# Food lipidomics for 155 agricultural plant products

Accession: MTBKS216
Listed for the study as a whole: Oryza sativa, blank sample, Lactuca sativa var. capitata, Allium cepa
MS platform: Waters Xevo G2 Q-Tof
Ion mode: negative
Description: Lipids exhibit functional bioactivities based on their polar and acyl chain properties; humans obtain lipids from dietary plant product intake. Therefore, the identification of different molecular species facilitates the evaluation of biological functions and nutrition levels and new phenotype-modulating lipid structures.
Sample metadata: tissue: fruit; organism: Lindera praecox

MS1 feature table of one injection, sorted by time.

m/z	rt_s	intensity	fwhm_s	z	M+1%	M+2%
739.4489	463	2.9e2	4	-	-	-
784.6084	463	1.8e2	2	-	-	-
159.9746	463	1.6e2	2	-	-	-
299.2043	463	5.0e2	5	-	-	-
138.0186	463	3.2e2	2	-	-	-
300.1993	463	2.4e2	4	-	-	-
122.0384	463	2.2e2	2	-	-	-
158.9743	463	4.0e2	4	-	-	-
737.4257	464	1.9e2	1	-	-	-
731.4295	464	1.9e2	2	-	-	-
783.5950	464	1.9e2	2	-	-	-
698.4773	464	2.6e2	3	-	-	-
760.4802	464	2.0e2	2	-	-	-
740.4579	464	1.8e2	2	-	-	-
219.8476	465	3.5e2	2	-	-	-
729.4278	465	2.8e2	2	-	-	-
791.4216	465	1.8e2	3	-	-	-
299.1963	465	6.1e2	2	-	-	-
106.0419	465	1.5e2	2	-	-	-
670.4512	465	4.9e2	4	-	-	-
736.4634	466	2.7e2	1	-	-	-
197.8071	466	4.2e2	7	-	-	-
134.0351	466	3.5e2	2	-	-	-
756.4335	466	3.4e2	3	-	-	-
124.0557	466	1.6e2	3	-	-	-
322.7168	466	4.2e2	6	-	-	-
195.8088	466	3.3e2	3	-	-	-
199.8088	467	2.2e2	2	-	-	-
320.7165	467	2.7e2	3	-	-	-
694.4539	467	4.6e2	5	-	-	-
759.4643	467	3.0e2	2	-	-	-
957.7847	467	2.0e2	2	-	-	-
769.5677	467	1.7e2	3	-	-	-
699.4953	468	3.6e2	4	-	-	-
739.4502	468	3.1e2	2	-	-	-
611.5337	468	2.9e2	2	-	-	-
124.0511	468	2.4e2	4	-	-	-
862.6869	469	6.2e2	4	-	-	-
729.4298	469	3.3e2	1	-	-	-
754.4372	469	2.7e2	3	-	-	-
142.8846	469	3.3e2	3	-	-	-
319.2339	469	1.8e2	2	-	-	-
691.4436	469	3.7e2	2	-	-	-
769.4121	469	2.6e2	3	-	-	-
771.3942	469	2.2e2	2	-	-	-
863.6944	469	4.2e2	2	-	-	-
199.8060	469	2.1e2	3	-	-	-
756.4496	470	4.5e2	3	-	-	-
755.5681	470	1.9e2	2	-	-	-
758.4599	470	4.4e2	6	-	-	-
751.6160	470	3.2e2	2	-	-	-
101.9338	470	2.9e2	2	-	-	-
732.4268	470	1.7e2	1	-	-	-
734.4535	470	3.6e2	2	1	53	-
670.4456	471	5.3e2	3	-	-	-
791.4157	471	2.0e2	2	-	-	-
142.8836	471	6.1e2	1	-	-	-
754.4297	471	1.9e2	2	-	-	-
793.4391	471	1.8e2	2	-	-	-
144.8794	471	3.2e2	3	-	-	-
769.4324	471	2.0e2	2	-	-	-
219.8439	472	3.6e2	2	-	-	-
739.4508	472	3.5e2	2	-	-	-
780.4396	472	3.1e2	2	-	-	-
870.6260	472	1.8e2	2	-	-	-
195.8148	472	3.3e2	2	-	-	-
772.4070	472	2.7e2	2	-	-	-
782.4532	472	1.5e2	2	-	-	-
757.4445	472	2.6e2	2	-	-	-
783.5921	472	2.3e2	3	-	-	-
758.4699	473	2.8e2	3	-	-	-
157.9274	473	1.6e2	2	-	-	-
704.6179	473	4.6e2	2	-	-	-
707.4349	473	2.5e2	3	-	-	-
759.4631	473	1.9e2	2	-	-	-
795.3823	473	1.8e2	4	-	-	-
699.4955	474	4.6e2	2	-	-	-
771.3933	474	4.5e2	2	-	-	-
320.7174	474	2.5e2	2	-	-	-
751.6156	474	1.9e2	2	-	-	-
734.4725	474	4.4e2	4	-	-	-
159.9768	474	2.1e2	4	-	-	-
740.4668	474	1.7e2	3	-	-	-
144.8804	474	3.0e2	5	-	-	-
130.0402	475	2.5e2	2	-	-	-
138.0188	475	1.5e2	4	-	-	-
791.4055	475	1.5e2	3	-	-	-
760.4826	475	4.9e2	3	-	-	-
756.4470	475	4.5e2	4	-	-	-
734.4637	475	4.4e2	5	-	-	-
698.4955	475	4.6e2	1	-	-	-
755.5504	475	3.0e2	3	-	-	-
694.4470	475	2.2e2	2	-	-	-
691.4280	475	2.1e2	4	-	-	-
146.9662	475	3.2e2	2	-	-	-
781.4561	475	2.2e2	2	-	-	-
322.7180	475	1.9e2	2	-	-	-
729.4326	475	1.6e2	2	-	-	-
139.0086	476	2.0e2	3	-	-	-
697.4785	476	7.1e2	2	-	-	-
197.8080	476	6.1e2	3	-	-	-
134.0380	476	4.6e2	2	-	-	-
299.2017	476	4.8e2	2	1	30	-
694.4665	476	3.5e2	3	-	-	-
758.4436	476	3.3e2	3	-	-	-
122.0337	476	1.8e2	3	-	-	-
670.4566	477	4.3e2	4	-	-	-
123.0548	477	2.1e2	3	-	-	-
219.8484	477	3.2e2	2	-	-	-
691.4357	477	1.6e2	3	-	-	-
755.5630	478	3.8e2	2	-	-	-
733.4637	478	1.6e2	2	-	-	-
694.4473	478	4.5e2	3	-	-	-
699.4945	478	3.8e2	3	-	-	-
142.8838	478	3.3e2	3	-	-	-
759.4761	478	2.6e2	3	-	-	-
735.4679	478	1.8e2	2	-	-	-
729.4078	478	1.7e2	2	-	-	-
971.7934	478	6.1e2	4	-	-	-
758.4632	479	3.6e2	2	1	33	-
148.0508	479	2.1e2	3	-	-	-
320.7140	479	2.8e2	3	-	-	-
219.8449	479	6.1e2	2	-	-	-
299.2012	479	3.3e2	1	-	-	-
972.7995	480	4.5e2	3	-	-	-
125.0336	480	1.7e2	2	-	-	-
755.4251	480	1.7e2	1	-	-	-
780.4400	480	1.6e2	3	-	-	-
144.8799	480	3.3e2	2	-	-	-
736.4828	480	2.3e2	1	-	-	-
769.4218	480	2.1e2	2	-	-	-
485.2868	480	2.0e2	2	-	-	-
783.5961	480	1.9e2	3	-	-	-
755.5562	480	3.4e2	2	-	-	-
739.4515	480	2.4e2	3	-	-	-
731.4252	480	1.7e2	3	-	-	-
195.8103	481	6.0e2	4	-	-	-
197.8078	481	4.5e2	5	-	-	-
971.7812	481	4.4e2	3	-	-	-
127.0536	481	2.4e2	2	-	-	-
732.4460	481	2.3e2	3	-	-	-
299.1983	481	4.2e2	1	-	-	-
758.4565	481	3.8e2	3	-	-	-
739.4592	481	3.3e2	3	-	-	-
199.8045	481	2.3e2	3	-	-	-
121.0423	481	2.0e2	5	-	-	-
221.8453	482	2.6e2	3	-	-	-
757.4444	482	2.8e2	5	-	-	-
734.4547	482	6.2e2	4	-	-	-
121.0320	482	1.6e2	1	-	-	-
157.0406	482	1.6e2	2	-	-	-
109.0368	482	6.5e2	2	-	-	-
700.5080	482	2.9e2	3	-	-	-
729.4187	482	2.8e2	2	-	-	-
771.3971	483	1.6e2	2	-	-	-
300.2040	483	1.6e2	2	-	-	-
763.4678	483	1.5e2	4	-	-	-
673.4834	483	5.4e2	3	-	-	-
106.0411	483	2.3e2	3	-	-	-
707.4380	483	1.8e2	2	-	-	-
769.4332	483	3.4e2	2	-	-	-
755.5571	483	2.9e2	3	-	-	-
670.4457	484	3.0e2	1	-	-	-
324.7135	484	1.7e2	1	-	-	-
187.9412	484	1.9e2	3	-	-	-
760.4763	484	1.8e2	7	-	-	-
109.0408	484	4.6e2	4	-	-	-
138.0287	485	1.8e2	2	-	-	-
142.8818	485	3.1e2	3	-	-	-
199.8060	485	2.5e2	2	-	-	-
780.4410	485	2.7e2	3	-	-	-
783.5949	485	2.3e2	2	-	-	-
197.8019	485	1.9e2	1	-	-	-
101.9360	486	2.3e2	2	-	-	-
753.5483	486	2.2e2	2	-	-	-
739.4454	486	1.9e2	2	-	-	-
773.3871	486	1.7e2	3	-	-	-
322.7103	486	4.0e2	2	-	-	-
195.8107	486	2.7e2	4	-	-	-
756.4450	486	7.1e2	1	-	-	-
221.8513	486	1.8e2	2	-	-	-
754.4294	487	2.1e2	3	-	-	-
694.4454	487	3.2e2	3	-	-	-
771.3860	487	3.1e2	1	-	-	-
322.7160	487	3.3e2	2	-	-	-
755.5602	488	4.9e2	2	-	-	-
219.8436	488	2.2e2	2	-	-	-
670.4613	488	4.2e2	4	-	-	-
159.9735	488	2.8e2	2	-	-	-
255.8240	488	2.2e2	3	-	-	-
699.4893	488	4.5e2	3	-	-	-
187.9427	488	1.6e2	2	-	-	-
159.9756	489	1.8e2	3	-	-	-
769.4402	489	1.6e2	2	-	-	-
1367.9383	489	1.6e2	2	-	-	-
199.8020	489	3.5e2	2	-	-	-
698.4829	489	3.2e2	2	-	-	-
106.0407	489	1.5e2	2	-	-	-
146.9629	490	3.5e2	2	-	-	-
735.4622	490	2.8e2	4	-	-	-
320.7121	490	2.6e2	2	-	-	-
760.4695	490	2.0e2	2	-	-	-
769.5774	491	1.8e2	3	-	-	-
107.0242	491	1.6e2	3	-	-	-
146.0369	491	1.5e2	2	-	-	-
758.4530	491	4.9e2	2	-	-	-
691.4479	491	1.6e2	2	-	-	-
694.4537	491	4.8e2	2	-	-	-
138.0188	491	2.1e2	2	-	-	-
102.9331	491	2.1e2	2	-	-	-
142.8793	491	4.3e2	2	-	-	-
322.7148	491	3.1e2	2	-	-	-
122.0338	492	2.9e2	2	-	-	-
670.4612	492	4.4e2	4	-	-	-
759.4710	492	2.2e2	3	-	-	-
731.4282	492	2.0e2	2	-	-	-
221.8428	492	1.6e2	2	-	-	-
734.4595	493	6.3e2	3	-	-	-
159.9778	493	1.7e2	2	-	-	-
162.8940	493	1.6e2	2	-	-	-
197.8025	493	4.0e2	2	-	-	-
784.5961	493	3.4e2	2	-	-	-
199.8064	493	3.0e2	2	-	-	-
134.0345	493	2.7e2	2	-	-	-
783.5891	493	2.6e2	2	-	-	-
1350.0457	493	1.6e2	3	-	-	-
694.4579	494	3.0e2	3	-	-	-
707.4205	494	1.8e2	1	-	-	-
698.4817	494	4.0e2	2	-	-	-
758.4577	494	3.7e2	2	-	-	-
299.1987	494	6.1e2	7	1	24	-
732.4299	494	2.4e2	1	-	-	-
322.7114	494	2.1e2	2	-	-	-
729.4307	494	2.1e2	4	-	-	-
793.4391	495	2.0e2	4	-	-	-
755.5557	495	1.8e2	3	-	-	-
778.6395	495	1.8e2	1	-	-	-
146.9649	495	1.6e2	1	-	-	-
182.8347	495	1.6e2	4	-	-	-
673.4749	495	7.1e2	10	-	-	-
320.7145	495	7.3e2	2	-	-	-
148.0515	495	2.8e2	1	-	-	-
134.0339	495	2.6e2	2	-	-	-
101.9337	495	1.7e2	2	-	-	-
121.0362	496	3.9e2	2	-	-	-
758.4595	496	3.2e2	4	-	-	-
731.6417	496	5.7e2	1	-	-	-
322.7156	496	2.9e2	2	-	-	-
756.4466	496	5.6e2	4	-	-	-
197.8072	496	5.4e2	7	-	-	-
780.4446	496	3.3e2	3	-	-	-
699.4969	496	3.2e2	4	-	-	-
733.6452	496	2.1e2	2	-	-	-
670.4556	496	3.0e2	2	-	-	-
759.4718	496	2.1e2	3	-	-	-
735.4503	497	2.3e2	3	-	-	-
758.4448	497	4.8e2	3	-	-	-
195.8126	497	4.8e2	4	-	-	-
729.4155	497	2.1e2	2	-	-	-
123.0564	497	1.6e2	3	-	-	-
791.3931	497	1.5e2	2	-	-	-
754.4287	498	1.8e2	3	-	-	-
124.0478	498	1.6e2	1	-	-	-
777.6440	498	6.5e2	3	-	-	-
732.6385	498	4.8e2	5	-	-	-
144.8810	498	3.9e2	3	-	-	-
148.0499	498	3.2e2	2	-	-	-
226.8995	498	1.8e2	3	-	-	-
755.5506	499	2.7e2	2	-	-	-
300.2012	499	3.8e2	2	-	-	-
731.6429	499	3.5e2	3	-	-	-
734.4626	500	5.1e2	4	-	-	-
699.4927	500	2.8e2	2	-	-	-
219.8415	500	1.7e2	5	-	-	-
299.2004	500	5.3e2	3	-	-	-
142.8798	501	2.9e2	4	-	-	-
101.9324	501	1.9e2	2	-	-	-
121.0409	501	1.9e2	2	-	-	-
735.4739	501	1.9e2	2	-	-	-
729.4260	501	3.4e2	3	-	-	-
119.0240	501	1.6e2	1	-	-	-
736.4597	501	2.2e2	2	-	-	-
754.4287	501	1.7e2	2	-	-	-
759.4680	502	2.3e2	2	-	-	-
146.9600	502	2.2e2	2	-	-	-
757.4427	502	1.9e2	3	-	-	-
777.6326	502	2.6e2	2	-	-	-
755.5565	502	2.4e2	2	-	-	-
783.5975	502	2.2e2	2	-	-	-
221.8431	502	2.2e2	2	-	-	-
146.9686	502	1.7e2	2	-	-	-
734.4432	503	5.5e2	2	-	-	-
731.6273	503	3.1e2	2	-	-	-
187.9412	503	1.9e2	1	-	-	-
755.4363	503	1.8e2	4	-	-	-
691.4218	503	1.7e2	3	-	-	-
124.0488	503	1.6e2	3	-	-	-
109.0401	503	6.2e2	2	-	-	-
694.4605	503	5.1e2	1	-	-	-
758.4600	503	2.9e2	1	-	-	-
144.8813	503	2.6e2	3	-	-	-
674.4772	503	2.2e2	2	-	-	-
109.0371	504	5.3e2	3	-	-	-
195.8101	504	3.2e2	3	-	-	-
142.8831	504	2.3e2	4	-	-	-
795.4220	504	1.8e2	2	-	-	-
197.8076	504	2.5e2	2	-	-	-
121.0406	504	2.3e2	1	-	-	-
106.0384	504	1.6e2	2	-	-	-
698.4879	504	2.4e2	2	-	-	-
299.2015	505	4.7e2	4	-	-	-
199.8053	505	2.7e2	1	-	-	-
187.9376	505	2.1e2	3	-	-	-
694.4512	505	4.2e2	3	-	-	-
670.4550	505	3.9e2	3	-	-	-
146.9656	505	2.4e2	3	-	-	-
219.8493	505	2.4e2	2	-	-	-
865.7931	506	4.0e2	6	-	-	-
322.7139	506	3.2e2	2	-	-	-
221.8426	506	2.5e2	2	-	-	-
795.3856	506	1.6e2	2	-	-	-
320.7191	506	2.0e2	3	-	-	-
784.5947	506	1.9e2	3	-	-	-
197.8027	507	4.3e2	4	-	-	-
739.4580	507	2.3e2	4	-	-	-
647.4584	507	1.9e2	2	-	-	-
760.4744	507	2.9e2	2	-	-	-
698.4958	507	2.4e2	3	-	-	-
694.4403	507	3.9e2	3	-	-	-
123.0607	507	1.9e2	3	-	-	-
729.4171	508	3.1e2	4	-	-	-
133.0379	508	2.3e2	1	-	-	-
122.0346	508	1.5e2	2	-	-	-
324.7124	508	2.0e2	2	-	-	-
754.4175	508	1.8e2	3	-	-	-
731.4455	508	1.7e2	1	-	-	-
756.4524	508	5.1e2	5	1	42	-
101.9321	508	2.2e2	2	-	-	-
691.4191	508	1.9e2	2	-	-	-
782.4720	508	1.9e2	2	-	-	-
734.4591	509	6.5e2	3	-	-	-
700.5036	509	2.0e2	1	-	-	-
144.8735	509	6.1e2	2	-	-	-
187.9409	509	2.4e2	4	-	-	-
756.5578	509	1.9e2	2	-	-	-
300.2047	509	1.6e2	2	-	-	-
219.8434	510	1.8e2	2	-	-	-
769.4119	510	4.7e2	1	-	-	-
123.0559	510	1.7e2	2	-	-	-
197.8105	510	2.8e2	3	-	-	-
755.4406	510	1.5e2	4	-	-	-
756.4388	510	5.7e2	6	-	-	-
780.4350	510	2.4e2	3	-	-	-
755.5565	510	2.1e2	3	-	-	-
180.8374	511	7.3e2	2	-	-	-
729.4258	511	2.4e2	2	-	-	-
144.8800	511	4.0e2	10	-	-	-
783.5879	511	3.6e2	2	-	-	-
694.4495	511	3.5e2	3	-	-	-
1367.9289	511	2.3e2	2	-	-	-
224.9066	511	2.9e2	3	-	-	-
699.5037	512	5.0e2	2	-	-	-
320.7234	512	3.0e2	2	-	-	-
758.4630	512	3.7e2	7	-	-	-
197.8063	513	4.0e2	4	-	-	-
138.0229	514	2.1e2	2	-	-	-
300.2107	514	2.0e2	2	-	-	-
109.0394	514	7.1e2	6	-	-	-
148.0519	514	2.0e2	6	-	-	-
195.8130	514	2.4e2	2	-	-	-
739.4449	514	2.3e2	2	-	-	-
735.4683	514	2.2e2	4	-	-	-
187.9453	514	1.6e2	5	-	-	-
759.4619	515	2.4e2	2	-	-	-
771.4014	515	1.6e2	2	-	-	-
187.9397	515	2.6e2	2	-	-	-
299.2028	515	5.9e2	5	-	-	-
670.4573	516	3.8e2	3	-	-	-
755.4256	516	2.6e2	2	-	-	-
753.4196	516	1.5e2	3	-	-	-
142.8773	516	3.8e2	2	-	-	-
763.4429	516	2.7e2	2	-	-	-
755.5551	516	2.1e2	1	-	-	-
782.4506	517	1.8e2	1	-	-	-
101.9334	517	2.0e2	2	-	-	-
673.4798	518	6.4e2	8	-	-	-
760.4680	518	1.9e2	2	-	-	-
319.2326	518	2.4e2	4	-	-	-
119.0233	518	1.5e2	3	-	-	-
221.8455	518	1.9e2	3	-	-	-
146.9653	518	1.8e2	3	-	-	-
755.5666	519	2.8e2	4	-	-	-
109.0449	519	2.5e2	1	-	-	-
699.4898	519	2.4e2	4	-	-	-
730.4258	519	1.6e2	1	-	-	-
125.0357	520	1.7e2	2	-	-	-
674.4711	520	4.2e2	1	-	-	-
735.4644	520	2.4e2	2	-	-	-
756.4418	520	3.6e2	4	-	-	-
783.5799	520	1.6e2	2	-	-	-
